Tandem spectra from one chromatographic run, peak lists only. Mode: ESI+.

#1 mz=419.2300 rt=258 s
strong (>30%): 361.241 303.161 233.118 165.093 161.099 149.098 137.098 135.080 127.076 125.096 123.080 121.101 119.087 109.101 109.065 107.085 105.071 99.080 99.044 97.102 95.086 95.050 93.071 85.065 83.049 81.070 71.049 67.054

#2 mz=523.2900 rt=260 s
strong (>30%): 523.294 447.347 184.076 165.092 163.114 155.107 153.091 149.098 145.102 143.107 135.082 133.101 127.112 125.096 123.080 123.043 121.101 119.086 111.080 109.101 109.065 107.086 99.044 95.085 95.049 93.070 81.070 71.049

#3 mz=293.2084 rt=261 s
strong (>30%): 277.220 275.204 209.117 151.112 149.096 147.119 145.101 137.096 135.081 133.101 125.096 123.080 123.042 121.101 119.086 111.080 109.101 107.085 105.070 99.080 99.044 95.085 95.049 93.070 81.070 71.086 71.049 67.054

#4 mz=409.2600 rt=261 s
strong (>30%): 409.263 107.085 99.044
medium (5-30%): 257.044 165.091 163.111 153.091 149.097 145.103 137.098 135.080 133.101 127.112 125.096 125.060 123.080 121.101 119.086 111.080 109.101 109.065 97.065 95.085 95.049 93.070 85.065 81.070 71.049

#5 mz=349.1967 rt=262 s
strong (>30%): 333.210 165.093 163.114 151.114 149.096 137.098 135.082 133.101 125.096 123.080 121.101 121.066 119.085 111.082 109.065 107.086 105.071 99.080 99.044 97.066 95.085 95.050 93.070 81.070 71.086 71.050 69.071 67.055

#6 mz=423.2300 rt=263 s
strong (>30%): 165.093 153.091 149.098 147.117 141.092 137.096 135.117 135.081 133.101 127.113 125.098 123.080 121.101 119.086 111.081 109.101 109.065 107.085 105.070 99.080 99.044 95.086 95.049 93.070 85.065 83.049 81.070 71.049

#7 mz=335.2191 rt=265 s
strong (>30%): 335.218
medium (5-30%): 317.215 147.117 133.101 125.096 123.080 119.086 107.085 99.080 95.085 93.070 81.070
weak (<5%): 209.118 167.107 165.093 159.119 151.114 149.098 145.103 135.118 121.101 111.081 109.102 109.066 105.071 99.044 95.050 85.065

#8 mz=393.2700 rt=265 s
strong (>30%): 393.269 223.132 205.122 189.127 165.091 163.112 155.107 149.096 149.023 147.117 137.096 133.101 127.112 127.075 125.096 123.080 121.101 119.086 109.101 109.065 107.086 99.080 99.044 95.085 93.070 85.065 81.070 71.049

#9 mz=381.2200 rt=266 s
strong (>30%): 335.219 291.195 195.100 193.123 163.111 153.093 149.097 147.119 145.101 135.081 133.103 125.096 123.082 121.101 119.087 109.101 109.065 107.085 105.071 99.080 99.045 97.065 95.085 95.050 93.070 85.065 81.070 71.086

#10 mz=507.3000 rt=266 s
strong (>30%): 507.302 125.096 123.080 121.101 109.065 107.085 99.044 95.085 93.070
medium (5-30%): 165.091 163.112 155.107 153.091 149.096 147.119 137.098 135.119 135.080 133.101 127.077 119.086 109.101 99.081 95.049 83.050 81.070 71.049 59.050

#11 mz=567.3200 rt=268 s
strong (>30%): 567.324 209.078 165.091 125.096 123.080 123.043 109.065 107.085 99.044 95.085 93.070 81.071
medium (5-30%): 447.355 407.211 251.129 153.093 137.097 135.080 133.103 127.077 119.087 111.082 109.102 97.101 97.066 95.050 83.050 71.050

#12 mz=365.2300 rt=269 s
strong (>30%): 179.107 165.093 161.098 151.114 149.096 147.117 137.096 133.101 127.112 125.096 123.081 123.044 121.101 119.086 109.102 109.065 107.085 99.081 99.044 97.066 95.085 95.049 93.070 85.065 81.070 71.086 71.049 57.070

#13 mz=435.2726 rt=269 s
strong (>30%): 233.115 225.110 209.120 183.104 167.107 163.114 155.109 149.098 137.098 133.103 125.098 123.082 121.101 119.087 111.082 109.101 109.065 107.086 99.080 99.045 97.065 95.087 95.049 93.070 85.065 83.049 81.070 67.054

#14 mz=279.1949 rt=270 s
strong (>30%): 279.199 237.148 204.044 179.107 165.091 149.133 149.025 135.117 133.102 127.112 125.060 121.101 119.086 111.118 109.101 109.065 107.085 99.080 97.065 95.085 93.070 81.070 71.086 69.070 67.055 57.070
medium (5-30%): 123.081 123.044

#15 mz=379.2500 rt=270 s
strong (>30%): 379.252 209.117 149.096 147.117 133.101 127.112 125.096 123.080 121.103 111.081 109.101 109.065 107.086 99.080 99.044 95.085 95.049 93.070 85.065 81.070 71.049
medium (5-30%): 163.112 155.106 151.112 145.101 137.096 135.080 127.077

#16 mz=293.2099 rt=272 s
strong (>30%): 275.200 177.127 163.111 161.096 159.117 151.112 149.096 147.117 137.096 133.101 131.086 121.101 119.086 109.101 107.085 107.049 105.070 99.080 95.085 95.049 93.070 91.054 83.086 81.070 79.054 71.086 69.070 67.054

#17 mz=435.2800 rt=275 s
strong (>30%): 435.282
medium (5-30%): 321.173 165.093 163.112 149.098 137.098 135.119 135.082 133.103 125.098 123.080 121.103 119.086 111.082 109.103 109.065 107.087 101.061 99.081 99.045 97.065 95.085 95.050 93.070 85.066 83.050 81.070 71.050

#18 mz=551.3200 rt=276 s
strong (>30%): 551.328 227.131 189.115 165.091 149.096 143.108 137.097 125.096 123.082 123.044 121.101 111.082 109.101 109.065 107.085 99.044 97.066 95.085 93.070 83.049 81.070 71.050
medium (5-30%): 193.124 163.113 133.103 119.087 97.102 85.066

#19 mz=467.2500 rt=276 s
strong (>30%): 447.348 223.132 205.125 203.106 165.091 163.111 151.112 149.098 135.081 133.103 125.096 125.060 123.081 121.101 121.066 119.087 111.081 109.101 109.065 107.085 99.081 99.044 95.085 95.049 93.070 85.065 81.070 71.049

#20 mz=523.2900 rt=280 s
strong (>30%): 184.073 165.093 163.114 161.098 159.117 155.107 153.091 151.114 149.098 143.107 137.098 133.101 127.113 127.075 125.096 123.082 119.087 111.080 109.101 109.065 107.086 99.044 97.065 95.086 95.049 93.070 83.049 81.070

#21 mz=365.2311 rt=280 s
strong (>30%): 365.236 125.096 109.102 99.080 99.044 95.085 93.070 71.086
medium (5-30%): 179.107 177.130 165.093 151.112 149.098 147.119 137.096 135.082 133.102 123.081 121.101 119.087 111.080 109.065 107.086 105.071 95.049 85.066 81.070 79.055

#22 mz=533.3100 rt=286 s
strong (>30%): 533.311 447.346 227.127 167.070 153.093 141.091 133.065 125.096 123.082 119.087 118.086 111.082 109.101 109.065 107.085 107.049 99.044 97.101 95.085 93.070 83.049 81.070
medium (5-30%): 345.203 135.081 133.101 121.102 95.049 83.086

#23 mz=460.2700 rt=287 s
strong (>30%): 119.086
medium (5-30%): 135.080 125.096 120.089 107.085 99.044
weak (<5%): 447.348 415.212 227.131 183.102 153.091 149.096 136.084 129.055 125.060 123.082 121.102 111.080 109.102 97.101 97.065 95.085 93.070 85.066 83.049 81.070 69.034 59.050

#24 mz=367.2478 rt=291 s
strong (>30%): 367.253 293.210 275.200 151.112 133.101 125.096 123.081 121.101 109.101 107.086 99.080 99.044 95.085 93.070 81.070 71.086 69.070 67.054
medium (5-30%): 294.214 177.127 149.096 119.086 111.080 97.101 97.065 95.049 79.054 57.070

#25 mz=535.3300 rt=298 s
strong (>30%): 535.328 133.101 125.096 123.080 121.101 111.080 109.101 109.065 107.085 99.080 99.044 97.101 95.085 93.070 81.070
medium (5-30%): 447.347 227.131 189.115 163.112 151.112 149.096 143.107 119.085 97.065 95.049 83.086 83.049 59.049

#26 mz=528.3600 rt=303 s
strong (>30%): 447.347 227.127 183.102 167.107 153.091 151.114 149.096 133.101 125.096 123.080 121.101 119.086 111.080 109.101 109.065 107.085 99.080 99.044 97.101 97.065 95.085 95.049 93.070 85.065 83.086 83.049 81.070 71.049

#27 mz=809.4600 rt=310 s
strong (>30%): 227.131 189.114 184.076 165.091 163.113 153.091 149.096 135.082 133.101 133.086 125.096 123.080 121.103 119.087 111.082 109.101 109.065 107.085 99.045 97.101 95.085 95.049 93.070 89.060 87.045 83.086 81.070 71.086

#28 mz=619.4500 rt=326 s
strong (>30%): 619.444
medium (5-30%): 447.349 165.090 149.096 147.117 133.101 133.086 125.096 123.080 121.101 121.065 119.085 109.101 109.065 107.085 105.070 97.101 97.065 95.085 95.049 93.070 89.060 85.065 83.085 81.070 73.029 71.086 57.070

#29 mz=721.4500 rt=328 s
strong (>30%): 721.460 447.347 227.131 189.114 184.074 163.111 151.112 149.096 147.117 145.102 133.103 127.112 125.096 121.103 119.086 109.102 109.065 107.085 99.044 97.101 95.085 95.050 93.070 85.066 83.086 81.070 67.054 57.070

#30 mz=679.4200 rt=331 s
strong (>30%): 447.346 227.131 184.076 167.109 159.119 151.112 149.096 147.117 145.101 133.101 127.113 125.096 123.081 121.101 119.086 111.080 109.101 109.065 107.086 99.080 97.101 97.065 95.085 95.049 93.070 81.070 67.055 57.070

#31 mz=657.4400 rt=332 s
strong (>30%): 447.347 183.102 165.091 149.096 147.117 135.119 133.101 133.086 127.112 125.096 123.080 121.101 111.082 109.101 109.066 107.086 99.044 97.101 97.065 95.085 95.049 93.070 89.060 83.086 81.070 71.086 69.071 57.070

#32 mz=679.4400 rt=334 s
strong (>30%): 167.107 165.091 163.112 159.117 149.096 147.119 145.101 135.117 135.081 133.103 125.096 123.117 123.081 121.101 119.086 111.081 109.101 109.066 107.085 99.044 97.102 95.085 95.049 93.070 83.086 81.070 67.055 57.071

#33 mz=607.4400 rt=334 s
strong (>30%): 447.348 307.193 283.262 183.101 167.109 155.109 151.112 149.098 147.117 137.096 135.117 135.082 133.103 125.096 123.081 121.101 119.086 111.080 109.101 109.065 107.085 99.044 95.085 95.049 93.071 89.060 81.070 57.070

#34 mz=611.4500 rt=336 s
strong (>30%): 447.348 295.189 293.174 195.101 183.102 167.107 165.091 155.107 153.093 151.112 149.096 147.117 137.096 133.101 125.096 121.101 119.086 111.080 109.101 109.065 107.085 99.044 95.085 93.070 89.060 81.070 69.070 59.049

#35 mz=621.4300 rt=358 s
strong (>30%): 621.431
medium (5-30%): 468.186 109.102 89.060 81.070 59.061 59.050 57.071
weak (<5%): 422.511 335.188 233.950 167.109 149.097 134.869 133.087 125.097 120.045 117.092 99.044 95.086 95.050 87.045 84.063 78.883 70.986 68.022

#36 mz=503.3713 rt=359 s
strong (>30%): 503.369 219.099
medium (5-30%): 249.149 235.134 233.118 158.966 90.977 89.060
weak (<5%): 236.082 221.116 86.890

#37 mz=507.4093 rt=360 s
strong (>30%): 223.130
medium (5-30%): 507.413 373.232 327.225 224.134 90.977
weak (<5%): 477.360 441.248 392.121 354.846 166.918 161.098 130.074 89.060 71.086

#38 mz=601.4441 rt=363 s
strong (>30%): 601.445 317.171
medium (5-30%): 345.205 319.191 319.154 318.175 317.138 111.082
weak (<5%): 561.049 363.237 246.050 177.090 158.965 97.066 93.071 85.065 81.070

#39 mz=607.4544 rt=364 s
strong (>30%): 607.454
medium (5-30%): 59.050
weak (<5%): 459.183 456.803 337.175 323.185 226.022 121.102 102.068 90.977 89.060 87.056 50.932

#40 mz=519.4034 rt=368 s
strong (>30%): 519.402 235.130
medium (5-30%): 315.196 236.137
weak (<5%): 514.064 511.417 481.886 385.184 271.778 235.108 217.123 133.087 90.977 80.948

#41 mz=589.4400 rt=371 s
strong (>30%): 589.446 307.187
medium (5-30%): 455.265 212.269 158.965 90.977 80.948 59.050

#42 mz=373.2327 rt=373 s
strong (>30%): 327.226 90.976
medium (5-30%): 373.238 328.230
weak (<5%): 181.851 158.966

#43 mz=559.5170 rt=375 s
strong (>30%): 559.516
medium (5-30%): 391.209 385.059 164.089 90.977 89.061 65.036
weak (<5%): 89.869

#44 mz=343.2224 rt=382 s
strong (>30%): 343.221
medium (5-30%): 299.200 107.968 90.977 89.060
weak (<5%): 206.941 193.910 183.103 169.833 163.077 137.031 133.087 122.027

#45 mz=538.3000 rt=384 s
strong (>30%): 498.283 497.279
medium (5-30%): 499.296 441.216 282.284 90.977
weak (<5%): 442.223 385.156 283.286 281.296 158.966

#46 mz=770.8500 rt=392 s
strong (>30%): 226.951 158.964 90.977
medium (5-30%): 746.496 549.372 383.164 362.931 345.859 336.314 294.943 281.345 200.761 184.076 129.099 76.912 66.005

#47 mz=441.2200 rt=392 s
strong (>30%): 373.232 327.226 90.977
medium (5-30%): 374.237 328.236 158.966 59.061
weak (<5%): 284.881 138.975 123.028 89.060 70.882 59.050

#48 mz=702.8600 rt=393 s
strong (>30%): 226.951 158.966 90.976
medium (5-30%): 362.931 294.941 226.931
weak (<5%): 592.530 545.673 373.237 282.988 100.138 91.058 59.050

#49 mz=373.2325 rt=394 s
strong (>30%): 327.226 90.977
medium (5-30%): 373.234 328.230
weak (<5%): 257.126 158.966

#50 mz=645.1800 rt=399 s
strong (>30%): 374.243 373.232 327.226 90.977
medium (5-30%): 427.092 364.759 338.356 180.178 147.874 85.980 63.964 59.050

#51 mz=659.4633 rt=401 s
strong (>30%): 659.465
medium (5-30%): 252.881 125.098 102.068 90.977 80.055 59.050

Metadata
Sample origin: Homo sapiens
Instrument: Q Exactive
Preparation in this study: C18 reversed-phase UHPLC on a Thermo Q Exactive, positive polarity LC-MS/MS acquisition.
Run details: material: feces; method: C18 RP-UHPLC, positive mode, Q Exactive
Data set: ONR HumanStudy
Keywords: Sleep
MassIVE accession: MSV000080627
